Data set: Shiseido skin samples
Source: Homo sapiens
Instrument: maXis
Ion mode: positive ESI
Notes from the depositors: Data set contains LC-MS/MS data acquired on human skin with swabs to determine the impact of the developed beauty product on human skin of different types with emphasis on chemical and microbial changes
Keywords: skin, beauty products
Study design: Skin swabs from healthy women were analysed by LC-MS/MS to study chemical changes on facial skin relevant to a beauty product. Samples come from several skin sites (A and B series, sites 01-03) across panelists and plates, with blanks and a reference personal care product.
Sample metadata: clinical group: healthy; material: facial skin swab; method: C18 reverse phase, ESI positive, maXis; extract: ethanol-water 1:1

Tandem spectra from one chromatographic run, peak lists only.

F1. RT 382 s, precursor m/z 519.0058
117.0894 8
229.9211 8
304.1079 7
319.0042 9
340.9320 8
407.9926 9
433.4850 7
433.9431 7
438.4550 9
446.1658 8
465.9038 9
483.8055 8
491.7614 8
498.4929 31
507.5015 35
507.9994 10
516.5065 11
517.3696 100

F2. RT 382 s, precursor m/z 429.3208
86.0348 9
90.9757 10
102.0639 10
140.9136 9
153.1187 11
233.0653 9
240.2103 9
294.1383 10
298.3687 12
310.3089 20
332.8932 11
348.2493 11
360.0622 10
385.8523 10
395.8700 9
423.1648 9
427.3587 9
429.3169 100

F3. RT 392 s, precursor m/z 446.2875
214.9136 6
239.1859 7
254.1455 8
277.0909 8
287.1486 7
328.8969 6
390.4760 7
397.1836 6
422.9981 6
425.1940 6
428.2614 6
429.1546 8
432.0419 7
435.4188 6
443.3358 22
443.7873 8
444.3373 36
446.2851 100

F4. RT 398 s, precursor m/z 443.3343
341.9004 16
385.2930 100
386.2899 23

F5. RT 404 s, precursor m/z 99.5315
79.0174 32
87.0021 10
88.0241 100
97.0091 7
97.0275 57
97.0933 3

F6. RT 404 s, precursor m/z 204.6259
95.0851 35
111.0780 28
123.1157 26
131.0040 60
133.0073 21
135.1155 25
137.1333 24
144.9548 21
149.0074 38
163.1507 14
167.0209 85
184.1112 24
188.9717 21
193.1196 100
194.1122 40
200.8905 16
201.7682 10
202.1220 19

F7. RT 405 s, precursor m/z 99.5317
88.0215 100
97.0283 92

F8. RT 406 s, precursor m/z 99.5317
79.0169 34
81.9030 25
87.0049 21
88.0237 97
88.0562 3
96.0079 26
97.0057 21
97.0291 100

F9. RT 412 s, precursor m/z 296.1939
151.0035 9
161.0639 16
183.0752 31
205.0941 96
206.1053 27
207.0571 32
209.0635 9
212.9106 9
225.0648 12
230.9227 9
233.0643 10
252.0770 13
254.2910 9
273.1309 10
277.0959 18
279.1619 12
285.6848 15
296.1918 100

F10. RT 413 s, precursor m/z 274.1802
97.1084 12
137.0169 14
145.0155 18
161.0661 37
182.8738 10
183.0776 100
183.8013 6
189.0448 14
197.0806 10
232.9266 8
233.0452 8
233.0699 12
252.0837 7
257.2619 11
259.0696 8
259.0979 14
265.9276 10
274.1785 46

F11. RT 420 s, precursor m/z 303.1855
202.9490 4
265.1260 3
267.1669 9
268.2516 3
285.1728 25
285.3343 2
286.1801 5
303.1851 100

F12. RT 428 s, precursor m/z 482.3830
89.0596 2
136.9255 2
140.0669 2
164.1014 2
185.0956 1
203.0426 1
280.9303 2
294.9105 2
296.1136 2
377.2081 1
406.3424 1
425.2195 1
435.9388 1
437.2155 2
463.9291 2
479.3037 2
479.8143 1
482.3813 100

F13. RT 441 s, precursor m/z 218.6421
93.0753 25
94.0732 25
95.0880 20
96.0878 16
113.0065 28
131.0054 36
131.0859 13
135.1190 17
149.0087 100
167.0180 6
175.9527 16
194.1363 8
200.9308 15
207.1334 57
216.1297 8
217.0633 17
217.1021 15

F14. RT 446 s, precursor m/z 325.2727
133.0842 6
183.1118 5
203.1841 9
268.0890 5
278.1645 2
297.1740 12
307.1973 4
308.2022 13
308.8673 6
323.2540 18
325.2701 100

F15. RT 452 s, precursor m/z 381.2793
145.1060 13
274.2602 9
296.8737 9
297.2626 6
319.3268 2
354.3215 2
359.2926 11
361.2277 8
363.3672 14
368.2730 3
373.2235 8
376.2961 14
379.2836 7
381.2808 100

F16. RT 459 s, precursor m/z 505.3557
81.0294 38
99.0857 27
117.0905 100
157.1224 59
158.1231 21
189.1122 21
215.1639 49
313.2001 24
351.0681 23
371.2480 22
399.7971 23
427.3262 21
429.2975 28
430.2834 24
434.8071 21
503.3378 58
503.8292 34
505.3598 28

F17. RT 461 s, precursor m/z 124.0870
124.0419 37
124.0887 100

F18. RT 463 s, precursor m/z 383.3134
111.1158 5
142.9955 5
157.0839 5
175.9891 5
189.0082 3
201.0375 3
289.9018 4
331.2236 3
337.3113 4
338.3404 3
339.2089 8
341.2473 8
357.2459 4
358.1809 4
359.1800 5
360.2629 3
381.3013 5
383.3130 100

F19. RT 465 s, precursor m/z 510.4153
200.2115 2
235.0647 3
267.2705 3
298.8864 3
349.1915 3
360.8430 2
367.8683 3
369.2106 2
393.3407 4
407.2776 2
413.2886 2
413.9665 3
464.7979 2
482.8044 3
483.9242 3
507.3039 3
507.5023 7
510.4131 100

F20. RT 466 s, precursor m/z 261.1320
114.9582 11
202.1106 17
238.9230 13
254.9111 9
261.1315 100

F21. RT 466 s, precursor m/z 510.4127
231.1086 4
240.9180 3
257.9386 5
259.1660 4
311.2847 3
320.9171 4
375.8301 4
377.8991 3
400.8407 4
433.9586 3
446.8463 4
449.8152 4
456.8297 3
463.8037 3
498.4906 4
507.5056 3
508.0930 3
510.4133 100

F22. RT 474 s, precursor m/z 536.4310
81.0291 7
177.1201 5
189.1131 6
200.9217 5
223.0622 4
233.1823 6
256.1670 4
265.0200 4
277.1383 4
311.2978 4
355.0661 4
364.8464 5
369.2719 4
371.2363 6
484.7473 4
511.1222 5
533.3384 6
536.4309 100

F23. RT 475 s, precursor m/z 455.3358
81.0672 12
117.0926 11
147.1877 3
189.0400 18
227.1271 7
262.1232 3
311.0766 10
317.1989 9
363.2168 11
371.2166 9
381.2017 11
381.8026 12
399.7671 2
416.2572 10
421.3072 12
448.7408 8
453.3719 20
455.3378 100

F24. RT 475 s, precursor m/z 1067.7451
193.0984 9
260.1430 11
404.9767 10
574.7005 5
693.4200 6
843.4320 7
898.5487 6
900.5334 7
921.9752 8
939.6628 5
954.5428 6
988.5665 6
1004.0842 6
1025.6902 12
1026.7157 6
1065.7526 7
1065.7954 5
1067.7434 100

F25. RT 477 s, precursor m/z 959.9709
157.1193 7
160.9695 7
303.1490 9
309.2805 14
443.3676 7
573.3294 7
657.3363 7
689.4288 9
751.4575 8
758.5922 10
774.6180 8
820.6212 6
872.4374 11
880.5864 7
909.5552 9
920.7096 12
955.6863 8
959.9619 100

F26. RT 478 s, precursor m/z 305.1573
162.9102 8
232.8470 2
244.8881 12
259.1153 11
281.0089 13
287.2834 8
293.9416 8
305.1547 100

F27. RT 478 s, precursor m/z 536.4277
93.0702 5
101.0962 6
174.9743 5
215.1254 6
217.0643 1
253.9136 8
279.0050 2
289.2085 7
442.7604 4
502.3232 5
533.3430 4
536.4261 100

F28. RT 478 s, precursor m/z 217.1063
216.0851 12
217.1034 100

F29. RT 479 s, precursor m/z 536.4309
159.0557 7
188.9815 5
213.1241 7
222.9099 5
249.1617 6
280.9373 8
283.2767 7
400.8667 5
410.8417 3
441.2148 5
445.2888 7
491.2863 10
496.9473 2
501.2408 1
506.8251 5
516.2924 8
533.3870 7
536.4348 100

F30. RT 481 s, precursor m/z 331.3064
95.0371 23
147.0914 36
213.1650 24
234.8206 24
285.8164 15
301.1771 28
312.9293 37
313.2890 37
329.1915 29
331.3041 100

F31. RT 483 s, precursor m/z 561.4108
81.0299 19
99.0795 49
115.0818 14
148.0431 21
157.1196 51
193.1460 15
215.1654 100
233.1776 17
235.1709 23
255.2366 15
264.1982 17
270.2423 13
295.1921 18
372.2455 14
527.3493 20
539.3550 15
558.3992 19
559.1346 13

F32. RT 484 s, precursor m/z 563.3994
81.0319 17
117.0877 32
157.1222 100
158.1239 22
175.1318 14
177.1198 10
206.1347 14
215.1643 9
216.1845 10
233.1762 12
261.1331 10
324.2982 10
331.2397 10
389.2718 9
395.8721 11
424.7408 9
537.5007 11
560.8707 10

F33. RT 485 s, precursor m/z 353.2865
192.8989 70
240.9167 42
272.8830 29
286.8747 29
290.8663 60
297.2358 50
306.8857 31
308.9036 100
331.2972 29
332.8529 27
351.2903 51

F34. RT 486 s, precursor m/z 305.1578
134.9690 10
181.9193 7
247.1149 6
262.8914 5
305.1572 100

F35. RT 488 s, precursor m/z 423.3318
95.0933 13
159.1008 9
193.1541 8
199.1389 12
232.1357 5
240.9213 7
278.9019 7
288.9387 2
342.8423 20
343.8269 3
354.8750 4
361.8597 5
369.2441 9
378.8501 8
382.1295 5
400.3638 8
403.8499 9
423.3295 100

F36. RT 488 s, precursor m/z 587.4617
239.2163 21
300.8824 18
316.8434 9
323.2662 14
332.9713 18
421.2275 19
454.3979 21
492.7915 12
524.8168 15
542.1180 16
542.6367 19
543.8129 12
548.7203 20
548.7585 26
571.7061 15
585.2993 9
585.4209 39
587.4610 100

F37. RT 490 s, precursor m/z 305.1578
194.0972 8
205.0900 12
261.1768 7
282.9388 12
285.2757 14
286.2827 14
305.1563 100

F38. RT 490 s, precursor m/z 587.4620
99.0791 10
118.0960 14
128.1542 7
157.1233 8
177.1359 10
233.1763 7
281.2450 7
302.2135 12
356.7891 9
422.3402 9
453.3865 7
484.7964 11
539.3398 10
561.7128 10
584.4265 8
585.1285 7
585.4562 10
587.4641 100

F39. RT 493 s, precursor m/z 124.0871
109.0397 13
124.0871 100

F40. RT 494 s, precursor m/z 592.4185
81.0310 54
99.0814 39
100.0814 15
101.0966 14
117.0920 46
157.1212 100
158.1317 13
159.1390 12
175.1281 13
206.1369 28
215.1650 21
233.1740 69
291.2174 26
293.1971 20
353.2346 14
371.2413 18
429.2843 24
545.3621 20

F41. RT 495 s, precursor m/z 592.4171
81.0323 19
99.0826 23
100.0444 18
117.0904 21
135.1012 20
157.1225 100
158.1235 21
206.1398 37
235.1640 43
291.2201 20
349.2660 41
353.2325 18
388.8056 17
405.3078 24
429.2714 21
465.3163 17
465.3925 18
487.3228 22

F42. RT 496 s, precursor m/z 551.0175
205.1336 71
228.9081 61
246.1018 81
254.9768 47
364.3324 73
378.2120 54
392.7814 53
421.2368 58
433.2660 81
458.8376 46
460.8134 84
484.9119 78
493.3847 58
498.7885 62
517.7576 100
528.9939 53
548.7093 54
549.4447 97

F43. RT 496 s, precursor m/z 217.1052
200.9296 11
201.0053 9
217.1057 100

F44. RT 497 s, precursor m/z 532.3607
89.0814 83
113.0546 90
174.9872 17
177.1098 100
185.8859 72
251.1257 45
262.8720 57
300.8819 37
341.4053 16
368.7937 53
370.8767 57
483.3409 30
494.8110 31
503.3031 44

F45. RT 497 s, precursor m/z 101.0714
79.0169 11
101.0704 100

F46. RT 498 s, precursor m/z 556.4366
88.0778 4
105.0708 7
135.1163 4
148.1186 4
308.2102 4
308.2379 4
309.2192 10
334.2635 5
376.8947 4
492.8063 4
529.2642 5
536.7792 5
553.3723 7
553.9200 4
554.3762 9
554.4103 7
554.8738 6
556.4349 100

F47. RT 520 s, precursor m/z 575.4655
157.1054 22
203.0892 16
219.9799 15
227.9538 9
256.8976 15
340.8670 12
372.2682 26
380.9422 19
398.7531 11
423.3466 15
445.2682 11
515.3389 17
552.0363 10
558.7561 19
560.3453 33
573.1449 10
573.4996 24
575.4665 100

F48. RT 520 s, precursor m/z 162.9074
135.9742 61
162.9109 100

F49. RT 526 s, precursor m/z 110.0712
94.9193 5
97.0106 18
110.0733 100

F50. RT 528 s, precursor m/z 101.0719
101.0734 100
101.3742 10

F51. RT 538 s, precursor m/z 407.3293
190.8937 4
201.0253 16
222.9145 16
243.3033 4
257.3068 7
271.0499 19
344.8247 8
348.9464 16
362.8170 7
405.3284 32
407.3240 100

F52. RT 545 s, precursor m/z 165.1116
125.0689 32
147.9438 26
148.0798 23
165.1147 100

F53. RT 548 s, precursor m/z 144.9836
121.9654 87
123.9680 26
125.8840 3
126.9829 7
144.9854 100

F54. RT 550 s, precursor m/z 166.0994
124.0849 22
125.0698 14
140.1068 27
148.0912 13
166.1009 100

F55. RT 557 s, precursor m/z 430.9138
158.9662 51
178.8758 5
208.0893 6
224.9758 21
226.9527 100
228.2565 11
247.1743 27
299.1586 15
300.8768 20
318.8638 16
354.8761 25
365.1527 17
368.8640 20
386.8708 15
428.2409 13
429.2798 29

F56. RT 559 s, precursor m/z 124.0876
83.0996 1
124.0868 100

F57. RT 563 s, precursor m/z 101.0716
101.0744 100
101.0948 23

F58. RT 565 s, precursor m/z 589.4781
175.1323 100
269.8369 69
270.9728 62
277.2103 59
285.2527 70
295.2541 92
337.2646 71
362.8461 64
368.9915 56
390.8609 90
409.2694 75
430.8207 73
434.8482 59
497.8279 58
523.7808 57
525.3415 79
543.3882 71
587.5519 94

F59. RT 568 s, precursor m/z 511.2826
142.9381 100
160.9509 23
175.0325 30
254.2423 20
258.8915 21
313.2534 36
316.9705 20
323.8633 24
346.9634 18
382.8150 22
441.1511 26
450.7851 22
450.8278 22
464.7970 36
467.3447 28
468.8209 22
469.3935 23
470.3829 17

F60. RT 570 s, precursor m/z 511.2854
142.9379 100
210.9116 11
263.8460 3
284.8452 9
301.2689 11
323.9930 7
336.0499 3
382.8289 9
421.0141 4
445.8185 12
449.0452 4
450.8117 3
462.7673 12
468.8181 10
469.3778 19
470.3950 14
508.5871 10
511.2839 27

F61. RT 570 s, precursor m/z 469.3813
125.9763 7
132.9916 2
287.1800 19
399.7988 10
400.8117 5
422.7860 11
467.2575 5
469.3785 100

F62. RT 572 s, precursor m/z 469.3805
163.0806 15
226.9558 82
242.9171 49
287.1637 79
287.1779 100
290.9371 15
303.8109 79
336.0524 52
338.8048 36
356.8240 36
400.8123 43
420.3543 11

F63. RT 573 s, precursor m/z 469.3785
90.9746 9
98.1120 2
109.9232 2
223.2093 7
224.7547 2
287.1694 9
287.2209 2
340.8416 7
391.8230 7
400.8629 6
422.7920 7
422.8405 5
428.4430 2
439.3048 6
449.0443 8
466.4307 9
467.3587 13
469.3737 100

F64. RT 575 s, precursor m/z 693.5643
137.1305 12
161.1340 9
196.1380 14
231.2096 7
316.2561 7
334.2800 13
376.2852 20
377.2784 8
402.3378 23
420.8466 10
444.3542 20
444.7855 19
630.8775 7
690.7796 8
691.1093 9
691.5410 7
691.5865 7
693.5665 100

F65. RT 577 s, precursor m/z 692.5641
161.1299 6
176.1486 8
184.1433 7
226.9493 7
302.2530 7
377.2984 10
402.3354 7
404.2346 7
414.3343 8
437.0075 7
445.3582 7
520.7747 7
648.1062 7
667.1743 9
689.5620 7
690.4451 11
690.6174 7
692.5615 100

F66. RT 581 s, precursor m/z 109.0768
108.0807 32
109.0772 100

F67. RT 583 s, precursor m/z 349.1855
154.9922 10
246.2425 2
283.0839 8
285.3131 2
291.2294 9
347.2947 10
349.1826 100

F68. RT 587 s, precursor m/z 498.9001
158.9650 92
206.9237 84
226.9535 100
227.9557 34
249.0716 42
306.0353 61
323.8617 44
362.9244 80
382.0993 52
385.8950 8
390.8534 47
391.8576 60
431.0404 42
470.8002 58
497.3500 35

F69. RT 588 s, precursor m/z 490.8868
158.9642 16
222.9071 16
226.9493 22
240.9195 100
244.8952 22
280.9088 32
305.9750 12
308.8223 13
308.9112 25
322.9562 14
376.8964 32
380.8212 14
382.8247 17
400.8514 16
418.8535 14
426.8370 15
428.8339 19
448.9254 18

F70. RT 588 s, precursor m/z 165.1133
84.0409 26
98.0610 32
108.0088 8
124.0891 54
137.1065 23
153.1039 27
165.1112 100

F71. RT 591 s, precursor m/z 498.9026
158.9661 25
226.9091 33
226.9506 100
264.9669 21
283.1863 27
294.9375 33
322.8655 47
340.8717 13
341.8718 22
362.8066 13
381.9305 9
390.8590 26
421.2023 15
431.0316 18
436.8564 19
438.8909 11
451.9443 22
479.7575 16

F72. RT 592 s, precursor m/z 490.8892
80.9501 20
204.0033 25
216.9232 19
222.9082 35
226.9457 42
240.9217 100
241.9055 28
262.8990 20
283.8721 23
294.9502 22
297.0601 24
308.8822 21
355.9480 21
376.9004 22
382.8301 21
396.8544 22
400.8455 20
428.8338 33

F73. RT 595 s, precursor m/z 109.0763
92.0529 53
109.0771 100

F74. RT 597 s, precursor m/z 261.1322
174.0922 7
188.1164 9
194.0252 9
205.1210 7
217.1561 10
222.0283 8
243.1855 5
259.2163 10
261.1316 100
